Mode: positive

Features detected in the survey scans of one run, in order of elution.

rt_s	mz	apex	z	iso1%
1001	586.528	1.3e1	-	-
1002	552.567	4.3e1	-	-
1002	525.538	1.3e1	-	-
1002	265.975	9.7e0	-	-
1002	590.571	4.1e1	-	-
1003	554.569	3.8e1	-	-
1003	596.620	3.8e1	-	-
1003	610.634	3.3e1	-	-
1003	581.589	2.8e1	-	-
1003	603.575	2.6e1	-	-
1003	157.090	9.1e0	-	-
1003	384.362	8.1e0	-	-
1003	648.649	3.4e1	-	-
1003	536.528	3.2e1	-	-
1003	621.615	3.1e1	-	-
1003	728.693	1.6e1	-	-
1004	564.557	4.3e1	-	-
1004	595.609	3.5e1	-	-
1004	567.573	2.5e1	-	-
1004	522.507	2.1e1	-	-
1004	112.023	1.7e1	-	-
1004	627.564	1.4e1	-	-
1004	146.986	4.3e1	-	-
1004	604.583	4.2e1	-	-
1004	646.634	3.9e1	-	-
1004	664.661	2.9e1	-	-
1004	630.598	2.4e1	-	-
1004	547.503	1.7e1	-	-
1004	124.090	1.3e1	-	-
1004	715.195	1.1e1	-	-
1005	615.571	2.4e1	-	-
1005	583.605	2.0e1	-	-
1005	558.495	1.4e1	-	-
1005	598.517	1.0e1	-	-
1005	630.607	3.3e1	-	-
1005	644.616	2.6e1	-	-
1005	664.673	2.4e1	-	-
1005	355.289	1.4e1	-	-
1005	528.554	1.4e1	-	-
1005	703.587	9.1e0	-	-
1006	582.609	3.8e1	-	-
1006	538.552	3.7e1	-	-
1006	674.660	3.0e1	-	-
1006	642.593	2.7e1	-	-
1006	645.625	1.9e1	-	-
1006	523.508	1.5e1	-	-
1006	605.582	3.3e1	-	-
1006	229.149	1.8e1	-	-
1006	359.250	1.4e1	-	-
1006	685.590	7.6e0	-	-
1007	569.597	1.9e1	-	-
1007	659.618	1.6e1	-	-
1007	505.451	1.1e1	-	-
1007	142.103	8.1e0	-	-
1007	578.565	4.3e1	-	-
1007	604.576	4.2e1	-	-
1007	650.672	3.3e1	-	-
1007	607.609	3.2e1	-	-
1007	638.669	3.1e1	-	-
1007	672.647	2.3e1	-	-
1007	690.698	2.2e1	-	-
1007	641.601	1.9e1	-	-
1007	184.991	1.6e1	-	-
1008	538.537	3.6e1	-	-
1008	615.563	2.6e1	-	-
1008	512.525	2.4e1	-	-
1008	572.522	2.4e1	-	-
1008	550.178	2.0e1	-	-
1008	399.309	1.7e1	-	-
1008	668.631	1.5e1	-	-
1008	544.128	9.1e0	-	-
1008	760.668	7.1e0	-	-
1008	582.214	5.1e0	-	-
1008	581.578	3.2e1	-	-
1008	549.523	1.7e1	-	-
1008	257.144	8.1e0	-	-
1008	444.384	6.1e0	-	-
1009	577.546	3.0e1	-	-
1009	515.441	1.3e1	-	-
1009	540.558	3.5e1	-	-
1009	647.623	2.5e1	-	-
1010	566.570	4.3e1	-	-
1010	610.642	4.1e1	-	-
1010	616.594	3.7e1	-	-
1010	574.536	2.6e1	-	-
1010	589.549	2.4e1	-	-
1010	532.490	2.0e1	-	-
1010	600.559	1.7e1	-	-
1010	568.587	4.1e1	-	-
1010	617.583	3.1e1	-	-
1010	548.526	3.0e1	-	-
1010	355.298	1.6e1	-	-
1010	112.118	1.1e1	-	-
1011	562.548	2.7e1	-	-
1011	663.639	2.4e1	-	-
1011	500.527	1.0e1	-	-
1011	550.540	3.6e1	-	-
1011	603.568	3.2e1	-	-
1011	639.642	2.2e1	-	-
1011	573.526	1.8e1	-	-
1011	529.444	9.1e0	-	-
1012	662.667	3.4e1	-	-
1012	533.477	1.7e1	-	-
1012	583.625	1.5e1	-	-
1012	698.677	1.5e1	-	-
1012	526.544	2.5e1	-	-
1012	598.607	2.2e1	-	-
1013	646.631	4.4e1	-	-
1013	567.587	2.4e1	-	-
1013	692.703	2.3e1	-	-
1013	569.580	2.1e1	-	-
1013	597.642	1.5e1	-	-
1013	772.756	8.1e0	-	-
1014	564.562	3.7e1	-	-
1014	510.520	3.2e1	-	-
1014	678.690	3.1e1	-	-
1014	149.029	2.2e1	-	-
1014	551.544	2.1e1	-	-
1014	494.482	1.4e1	-	-
1014	507.462	9.2e0	-	-
1014	554.574	3.9e1	-	-
1014	618.600	3.9e1	-	-
1014	674.669	2.8e1	-	-
1014	633.610	2.6e1	-	-
1014	680.684	2.2e1	-	-
1015	562.536	3.4e1	-	-
1015	602.579	2.7e1	-	-
1015	701.697	2.0e1	-	-
1015	629.594	1.9e1	-	-
1015	576.556	3.9e1	-	-
1015	624.638	3.4e1	-	-
1015	546.520	2.0e1	-	-
1016	596.622	4.1e1	-	-
1016	579.578	3.3e1	-	-
1016	609.632	2.5e1	-	-
1016	640.599	2.2e1	-	-
1016	728.711	1.7e1	-	-
1016	559.493	1.6e1	-	-
1016	541.564	1.3e1	-	-
1016	604.587	4.3e1	-	-
1016	588.570	3.2e1	-	-
1016	638.659	3.1e1	-	-
1016	537.526	2.9e1	-	-
1016	635.636	2.8e1	-	-
1016	547.520	1.9e1	-	-
1016	710.670	1.6e1	-	-
1016	528.577	1.5e1	-	-
1016	645.633	1.5e1	-	-
1016	714.678	1.4e1	-	-
1016	136.029	1.1e1	-	-
1017	568.590	3.8e1	-	-
1017	548.513	2.1e1	-	-
1017	661.649	2.0e1	-	-
1017	480.463	1.2e1	-	-
1017	157.091	1.0e1	-	-
1017	486.414	8.1e0	-	-
1017	551.553	1.9e1	-	-
1017	733.762	1.2e1	-	-
1018	525.529	1.7e1	-	-
1018	105.957	8.9e0	-	-
1018	173.088	7.6e0	-	-
1018	443.343	1.8e1	-	-
1018	619.456	1.5e1	-	-
1018	496.493	1.3e1	-	-
1019	520.505	1.8e1	-	-
1019	407.345	3.0e1	-	-
1019	282.289	1.6e1	-	-
1020	526.538	2.5e1	-	-
1020	303.313	2.3e1	-	-
1020	573.518	1.8e1	-	-
1020	408.322	1.4e1	-	-
1020	548.525	2.5e1	-	-
1020	390.300	1.2e1	-	-
1021	561.522	2.0e1	-	-
1021	265.975	1.6e1	-	-
1021	523.511	1.5e1	-	-
1021	102.097	1.9e1	-	-
1021	414.281	1.8e1	-	-
1021	488.388	1.0e1	-	-
1022	627.569	1.9e1	-	-
1022	480.450	1.0e1	-	-
1022	591.584	2.8e1	-	-
1022	631.611	2.8e1	-	-
1022	611.641	2.3e1	-	-
1022	393.311	2.2e1	-	-
1022	683.662	1.3e1	-	-
1022	149.940	1.0e1	-	-
1023	582.606	4.3e1	-	-
1023	574.550	3.6e1	-	-
1023	647.636	2.8e1	-	-
1023	718.734	2.0e1	-	-
1023	532.479	2.0e1	-	-
1023	533.491	2.0e1	-	-
1023	526.442	1.7e1	-	-
1023	681.702	1.5e1	-	-
1023	158.972	1.1e1	-	-
1023	768.744	9.1e0	-	-
1023	538.542	4.4e1	-	-
1023	619.611	3.8e1	-	-
1023	588.554	3.3e1	-	-
1023	644.606	3.3e1	-	-
1023	575.535	3.0e1	-	-
1023	487.368	2.6e1	-	-
1023	684.660	2.4e1	-	-
1023	693.709	2.4e1	-	-
1024	650.665	3.9e1	-	-
1024	666.675	3.8e1	-	-
1024	579.582	3.8e1	-	-
1024	672.659	3.5e1	-	-
1024	391.297	3.4e1	-	-
1024	586.543	2.9e1	-	-
1024	217.114	2.5e1	-	-
1024	572.528	1.8e1	-	-
1024	226.959	1.8e1	-	-
1024	484.512	1.5e1	-	-
1024	726.712	1.4e1	-	-
1024	602.565	4.3e1	-	-
1024	621.619	4.1e1	-	-
1024	146.985	3.9e1	-	-
1024	635.638	3.5e1	-	-
1024	601.558	3.3e1	-	-
1024	661.645	2.8e1	-	-
1024	560.529	2.7e1	-	-
1024	645.621	2.7e1	-	-
1024	492.459	1.3e1	-	-
1025	588.563	4.1e1	-	-
1025	574.540	3.8e1	-	-
1025	585.515	1.5e1	-	-
1025	502.453	1.1e1	-	-
1025	715.201	1.0e1	-	-
1025	579.569	4.1e1	-	-
1026	587.543	2.9e1	-	-
1026	541.560	1.3e1	-	-
1026	555.477	1.0e1	-	-
1026	753.581	1.0e1	-	-
1026	520.498	2.9e1	-	-
1026	510.506	2.7e1	-	-
1026	498.507	2.4e1	-	-
1026	689.686	2.1e1	-	-
1027	182.199	3.9e1	-	-
1027	548.530	3.1e1	-	-
1027	692.715	3.1e1	-	-
1027	700.669	3.0e1	-	-
1027	523.512	2.4e1	-	-
1027	680.493	1.9e1	-	-
1027	518.490	1.6e1	-	-
1027	359.249	1.2e1	-	-
1027	759.757	6.1e0	-	-
1027	605.585	4.2e1	-	-
1027	562.536	4.1e1	-	-
1027	623.630	2.8e1	-	-
1027	639.569	2.2e1	-	-
1027	748.532	1.4e1	-	-
1027	111.021	1.2e1	-	-
1027	543.462	1.0e1	-	-
1028	553.551	3.5e1	-	-
1028	558.523	2.7e1	-	-
1028	639.681	1.8e1	-	-
1028	488.398	1.7e1	-	-
1028	442.311	9.1e0	-	-
1028	610.643	4.4e1	-	-
1028	577.558	3.8e1	-	-
1028	581.580	3.8e1	-	-
1028	482.458	3.4e1	-	-
1028	583.587	2.6e1	-	-
1028	525.517	1.9e1	-	-
1028	149.037	1.1e1	-	-
1029	562.545	4.2e1	-	-
1029	684.665	2.8e1	-	-
1029	546.514	2.8e1	-	-
1029	129.994	2.1e1	-	-
1029	707.711	1.9e1	-	-
1029	737.720	1.4e1	-	-
1029	741.670	1.1e1	-	-
1029	490.451	1.0e1	-	-
1029	399.316	3.2e1	-	-
1029	702.674	2.4e1	-	-
1029	505.454	1.5e1	-	-
1030	589.545	3.6e1	-	-
1030	447.371	7.7e0	-	-
1030	619.603	3.8e1	-	-
1030	510.514	3.6e1	-	-
1030	631.605	3.2e1	-	-
1030	441.308	3.1e1	-	-
1030	526.433	2.4e1	-	-
1030	699.640	1.7e1	-	-
1030	215.140	1.7e1	-	-
1030	452.414	1.2e1	-	-
1031	522.505	3.8e1	-	-
1031	419.331	3.1e1	-	-
1031	600.549	3.0e1	-	-
1031	668.667	2.9e1	-	-
1031	265.976	2.7e1	-	-
1031	547.505	2.4e1	-	-
1031	539.554	2.4e1	-	-
1031	545.478	2.3e1	-	-
1031	533.487	2.3e1	-	-
1031	584.620	2.2e1	-	-
1031	541.560	1.9e1	-	-
1031	170.100	9.1e0	-	-
1031	674.668	4.2e1	-	-
1031	182.195	3.2e1	-	-
1031	500.523	1.7e1	-	-
1031	685.208	1.4e1	-	-
1032	487.380	3.9e1	-	-
1032	567.577	3.7e1	-	-
1032	625.642	3.4e1	-	-
1032	419.324	3.0e1	-	-
1032	549.532	3.0e1	-	-
1032	694.694	2.8e1	-	-
1032	627.582	2.0e1	-	-
1033	631.596	3.4e1	-	-
1033	663.661	3.4e1	-	-
1033	510.501	3.0e1	-	-
1033	523.502	2.8e1	-	-
1033	726.683	1.7e1	-	-
1033	495.478	1.6e1	-	-
1033	543.479	1.6e1	-	-
1033	540.550	4.1e1	-	-
1033	595.595	4.0e1	-	-
1033	533.498	1.9e1	-	-
1033	559.519	1.8e1	-	-
1034	605.588	4.3e1	-	-
1034	479.453	1.3e1	-	-
1034	531.490	1.3e1	-	-
1034	548.521	3.8e1	-	-
1034	609.620	3.7e1	-	-
1034	642.603	3.6e1	-	-
1034	617.584	3.6e1	-	-
1034	535.511	2.9e1	-	-
1034	677.673	2.8e1	-	-
1034	611.637	2.7e1	-	-
1035	644.617	3.8e1	-	-
1035	217.112	2.3e1	-	-
1035	728.705	1.9e1	-	-
1035	105.958	1.5e1	-	-
1035	111.022	9.1e0	-	-
1035	588.551	4.2e1	-	-
1035	399.327	3.7e1	-	-
1035	535.504	2.7e1	-	-
1035	556.591	2.6e1	-	-
1035	466.443	1.6e1	-	-
1036	591.579	3.9e1	-	-
1036	573.523	2.4e1	-	-
1036	149.030	1.0e1	-	-
1036	491.430	1.0e1	-	-
1036	603.567	3.8e1	-	-
1036	339.362	3.3e1	-	-
1036	587.532	3.2e1	-	-
1036	570.624	2.3e1	-	-
1036	736.764	1.6e1	-	-
1036	157.093	1.0e1	-	-
1037	487.370	3.0e1	-	-
1037	537.526	2.8e1	-	-
1037	659.630	2.7e1	-	-
1037	561.532	2.6e1	-	-
1037	626.591	2.5e1	-	-
1037	496.496	2.3e1	-	-
1037	734.748	1.7e1	-	-
1037	684.226	1.2e1	-	-
1037	686.659	3.4e1	-	-
1037	704.707	3.3e1	-	-
1037	677.688	2.6e1	-	-
1037	518.485	2.3e1	-	-
1037	215.130	1.7e1	-	-
1037	530.479	1.4e1	-	-
1038	565.556	3.6e1	-	-
1038	561.522	2.8e1	-	-
1038	523.504	2.0e1	-	-
1038	304.989	1.8e1	-	-
1038	703.719	1.3e1	-	-
1038	581.593	4.1e1	-	-
1038	668.648	3.7e1	-	-
1038	355.296	2.3e1	-	-
1039	690.695	4.0e1	-	-
1039	597.626	3.1e1	-	-
1039	647.637	2.7e1	-	-
1039	570.601	2.5e1	-	-
1039	673.646	2.4e1	-	-
1039	716.705	2.2e1	-	-
1039	505.462	1.7e1	-	-
1039	651.669	2.8e1	-	-
1039	421.344	2.1e1	-	-
1039	391.299	2.1e1	-	-
1040	633.617	4.1e1	-	-
1040	577.564	3.8e1	-	-
1040	635.629	3.6e1	-	-
1040	637.645	3.3e1	-	-
1040	526.440	2.2e1	-	-
1040	573.526	2.7e1	-	-
1040	124.089	1.2e1	-	-
1041	602.571	4.4e1	-	-
1041	706.726	3.7e1	-	-
1041	553.542	3.3e1	-	-
1041	712.686	2.5e1	-	-
1041	685.672	1.6e1	-	-
1041	676.680	4.1e1	-	-
1041	182.199	3.8e1	-	-
1041	656.615	3.6e1	-	-
1041	649.636	3.2e1	-	-
